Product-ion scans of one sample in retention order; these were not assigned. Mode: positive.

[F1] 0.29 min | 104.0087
<masses>60.987 78.997 84.960 97.008 99.003</masses>
<heights>0.12 0.21 0.08 1.00 0.09</heights>

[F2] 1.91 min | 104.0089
<masses>58.066 60.987 78.997 84.960 97.008 99.003</masses>
<heights>0.04 0.10 0.23 0.04 1.00 0.11</heights>

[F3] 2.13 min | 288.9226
<masses>66.887 90.977 220.935</masses>
<heights>0.05 1.00 0.23</heights>

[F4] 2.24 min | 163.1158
<masses>72.938 90.948 99.948 100.024 113.964 131.974 163.112</masses>
<heights>0.32 0.12 0.04 0.07 1.00 0.37 0.08</heights>

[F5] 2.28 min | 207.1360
<masses>84.960 105.070 115.964 125.986 133.975 143.997 203.249 207.136</masses>
<heights>0.38 0.05 0.76 0.08 0.25 0.12 0.05 1.00</heights>

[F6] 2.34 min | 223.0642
<masses>52.992 68.102 81.070 93.070 104.875 107.086 115.931 151.112 155.974 165.129 223.064</masses>
<heights>0.56 0.67 0.88 1.00 0.65 0.72 0.67 0.83 0.89 0.63 0.93</heights>

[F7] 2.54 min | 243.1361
<masses>64.978 107.967 124.859 153.970 243.136</masses>
<heights>0.05 0.06 0.05 0.06 1.00</heights>

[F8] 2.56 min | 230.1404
<masses>64.030 79.992 121.928 124.087 144.892 148.087 179.910 230.141</masses>
<heights>0.04 0.04 0.05 0.08 0.05 0.11 0.05 1.00</heights>

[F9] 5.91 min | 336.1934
<masses>64.978 90.977 124.087 163.898 172.122 199.765 200.952 213.113 336.193</masses>
<heights>1.00 0.06 0.11 0.05 0.04 0.05 0.16 0.30 0.47</heights>

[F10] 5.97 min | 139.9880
<masses>56.943 57.935 72.937 74.097 98.961 113.964 114.089 116.972</masses>
<heights>0.04 0.14 0.07 0.46 0.08 0.09 0.05 1.00</heights>

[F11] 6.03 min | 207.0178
<masses>115.964 116.972 133.975 165.991 184.002</masses>
<heights>1.00 0.06 0.26 0.08 0.12</heights>

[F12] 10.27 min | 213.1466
<masses>81.870 95.086 95.907 111.081 118.068 139.075 143.821 149.941 213.146</masses>
<heights>0.05 0.10 0.05 0.06 0.06 0.08 0.06 0.12 1.00</heights>

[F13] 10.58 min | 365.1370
<masses>176.797 243.097 365.136</masses>
<heights>0.07 0.07 1.00</heights>

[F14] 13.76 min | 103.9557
<masses>60.081 62.930 67.098</masses>
<heights>0.10 1.00 0.06</heights>

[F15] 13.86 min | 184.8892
<masses>53.917 59.061 69.070 84.045 91.035 91.867 184.889</masses>
<heights>0.05 0.05 0.05 0.06 0.05 0.09 1.00</heights>

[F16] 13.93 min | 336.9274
<masses>64.978 83.940 110.904 124.087 185.039 200.952 213.114 218.868 318.090</masses>
<heights>1.00 0.05 0.06 0.08 0.05 0.08 0.18 0.09 0.05</heights>

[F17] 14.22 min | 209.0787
<masses>84.960 102.971 116.962 117.960 135.970 143.997 149.060 167.987 185.998 209.080</masses>
<heights>0.19 0.06 0.07 1.00 0.32 0.04 0.06 0.07 0.14 0.08</heights>

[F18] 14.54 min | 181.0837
<masses>56.965 57.935 72.938 98.961 111.969 113.964 116.972 123.042 131.975 139.988 140.068</masses>
<heights>0.09 0.05 0.05 0.06 0.09 0.16 1.00 0.05 0.07 0.22 0.06</heights>

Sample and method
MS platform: Q Exactive
Run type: blank
Method: C18 RP, positive, Q Exactive
Dataset: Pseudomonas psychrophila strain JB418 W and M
